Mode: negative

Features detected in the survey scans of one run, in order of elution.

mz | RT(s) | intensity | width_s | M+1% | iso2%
134.990 | 608 | 1.1e1 | 10 | - | -
197.810 | 609 | 2.0e1 | 3 | - | -
187.840 | 609 | 4.1e0 | 6 | - | -
147.900 | 609 | 2.0e0 | 3 | - | -
137.010 | 610 | 3.2e1 | 16 | - | -
112.985 | 610 | 8.1e0 | 3 | - | -
123.898 | 610 | 8.1e0 | 4 | - | -
100.931 | 610 | 2.5e1 | 12 | - | -
143.873 | 610 | 7.1e0 | 4 | - | -
169.868 | 611 | 4.1e0 | 4 | - | -
164.844 | 611 | 6.1e0 | 6 | - | -
172.835 | 612 | 2.1e1 | 7 | - | -
162.841 | 612 | 1.9e1 | 8 | - | -
173.871 | 612 | 1.5e1 | 6 | - | -
163.861 | 613 | 1.4e1 | 3 | - | -
502.286 | 613 | 6.1e0 | 3 | - | -
103.918 | 613 | 1.2e1 | 3 | - | -
141.869 | 613 | 1.1e1 | 3 | - | -
179.836 | 613 | 6.1e0 | 5 | - | -
469.774 | 613 | 3.6e0 | 3 | - | -
216.854 | 614 | 1.0e1 | 4 | - | -
187.852 | 614 | 9.0e0 | 5 | - | -
675.360 | 614 | 2.1e1 | 5 | - | -
339.203 | 614 | 1.2e1 | 6 | - | -
153.869 | 614 | 8.1e0 | 4 | - | -
649.289 | 614 | 4.1e0 | 8 | - | -
114.938 | 615 | 1.2e1 | 8 | - | -
146.939 | 615 | 1.7e1 | 9 | - | -
172.870 | 615 | 8.6e0 | 6 | - | -
118.992 | 615 | 7.1e0 | 8 | - | -
429.807 | 616 | 5.1e0 | 4 | - | -
229.020 | 616 | 4.1e0 | 4 | - | -
100.931 | 616 | 2.7e1 | 3 | - | -
197.810 | 617 | 2.2e1 | 11 | - | -
112.986 | 617 | 5.1e0 | 5 | - | -
126.933 | 617 | 5.1e0 | 7 | - | -
127.869 | 617 | 1.7e1 | 4 | - | -
183.017 | 617 | 1.2e1 | 5 | - | -
265.151 | 617 | 8.1e0 | 4 | - | -
198.867 | 617 | 6.1e0 | 5 | - | -
206.970 | 618 | 1.5e1 | 9 | - | -
531.271 | 619 | 1.5e1 | 4 | - | -
137.011 | 620 | 2.9e1 | 3 | - | -
164.836 | 620 | 1.0e1 | 7 | - | -
187.851 | 620 | 6.1e0 | 6 | - | -
183.014 | 620 | 1.5e1 | 4 | - | -
145.933 | 620 | 1.2e1 | 6 | - | -
180.864 | 620 | 1.1e1 | 3 | - | -
405.269 | 621 | 1.4e1 | 7 | - | -
159.862 | 621 | 1.1e1 | 4 | - | -
112.990 | 621 | 8.1e0 | 5 | - | -
153.871 | 621 | 6.1e0 | 4 | - | -
162.841 | 622 | 2.1e1 | 4 | - | -
114.935 | 622 | 1.4e1 | 8 | - | -
179.845 | 622 | 6.0e0 | 4 | - | -
195.813 | 622 | 1.8e1 | 15 | - | -
187.980 | 622 | 5.1e0 | 9 | - | -
188.843 | 622 | 4.1e0 | 4 | - | -
134.898 | 623 | 2.1e1 | 5 | - | -
173.875 | 623 | 1.5e1 | 8 | - | -
170.837 | 623 | 1.3e1 | 10 | - | -
205.841 | 623 | 9.1e0 | 5 | - | -
187.973 | 623 | 6.7e0 | 7 | - | -
123.904 | 623 | 1.2e1 | 14 | - | -
272.794 | 623 | 7.1e0 | 7 | - | -
127.874 | 624 | 2.7e1 | 5 | - | -
418.984 | 624 | 1.1e1 | 3 | - | -
199.862 | 624 | 1.0e1 | 7 | - | -
265.148 | 624 | 8.1e0 | 6 | - | -
162.984 | 625 | 1.5e1 | 20 | - | -
485.292 | 625 | 7.1e0 | 3 | - | -
195.809 | 625 | 1.8e1 | 7 | - | -
134.986 | 625 | 1.2e1 | 9 | - | -
144.924 | 625 | 1.2e1 | 5 | - | -
721.367 | 625 | 1.1e1 | 3 | - | -
161.859 | 626 | 1.5e1 | 9 | - | -
129.874 | 626 | 5.7e0 | 7 | - | -
675.364 | 626 | 1.6e1 | 5 | - | -
103.916 | 626 | 8.7e0 | 7 | - | -
148.900 | 626 | 3.0e0 | 2 | - | -
100.932 | 627 | 2.6e1 | 5 | - | -
162.841 | 627 | 1.9e1 | 3 | - | -
141.870 | 627 | 1.5e1 | 6 | - | -
159.873 | 627 | 9.1e0 | 7 | - | -
249.158 | 627 | 1.4e1 | 5 | - | -
187.847 | 628 | 9.1e0 | 5 | - | -
113.928 | 628 | 6.1e0 | 9 | - | -
125.927 | 629 | 1.4e1 | 4 | - | -
207.842 | 629 | 1.3e1 | 4 | - | -
187.980 | 629 | 5.1e0 | 9 | - | -
217.865 | 629 | 8.1e0 | 3 | - | -
146.934 | 630 | 1.1e1 | 3 | - | -
151.873 | 630 | 8.0e0 | 3 | - | -
172.837 | 630 | 1.3e1 | 5 | - | -
127.870 | 631 | 2.1e1 | 9 | - | -
405.263 | 631 | 1.3e1 | 10 | - | -
173.877 | 631 | 1.7e1 | 3 | - | -
135.898 | 631 | 8.8e0 | 7 | - | -
206.971 | 632 | 1.3e1 | 5 | - | -
118.994 | 632 | 9.1e0 | 25 | - | -
